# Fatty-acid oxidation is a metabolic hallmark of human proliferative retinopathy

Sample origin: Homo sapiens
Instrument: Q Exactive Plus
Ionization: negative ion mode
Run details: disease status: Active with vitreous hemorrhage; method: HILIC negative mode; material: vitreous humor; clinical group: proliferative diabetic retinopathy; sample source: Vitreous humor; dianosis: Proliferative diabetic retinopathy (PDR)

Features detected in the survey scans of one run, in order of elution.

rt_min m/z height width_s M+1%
3.50 641.128 2.3e5 4 -
3.50 201.058 2.2e5 4 -
3.51 495.056 7.5e5 6 -
3.51 140.963 4.3e5 48 -
3.51 638.086 2.0e5 3 -
3.51 83.050 1.6e5 4 -
3.52 396.120 1.5e5 2 -
3.52 137.138 1.4e5 4 -
3.52 128.035 1.5e6 5 5
3.52 249.047 1.4e6 6 7
3.52 213.049 6.3e5 5 -
3.52 286.102 5.9e5 4 -
3.52 146.059 5.0e5 5 -
3.52 212.065 4.1e5 6 -
3.52 364.061 2.8e5 6 -
3.52 556.082 2.6e5 5 -
3.52 459.059 1.6e5 4 -
3.52 125.036 1.3e5 6 -
3.53 167.044 1.3e6 6 -
3.53 485.313 9.4e5 32 -
3.53 494.302 6.0e5 27 25
3.53 131.071 5.6e5 4 -
3.53 109.041 4.7e5 5 -
3.53 508.317 2.7e5 3 -
3.53 727.364 2.2e5 2 -
3.53 406.250 1.7e5 5 -
3.53 475.079 1.6e5 2 -
3.53 723.132 1.5e5 3 -
3.53 242.176 1.4e5 3 -
3.53 395.116 6.1e5 4 -
3.53 282.057 3.9e5 4 -
3.53 160.911 3.0e5 4 -
3.53 446.064 2.6e5 2 -
3.53 482.302 2.3e5 3 -
3.53 200.989 1.9e5 3 -
3.53 267.090 1.9e5 3 -
3.53 709.354 1.8e5 3 -
3.54 331.050 1.3e6 6 12
3.54 413.053 1.1e6 6 -
3.54 525.343 8.6e5 27 29
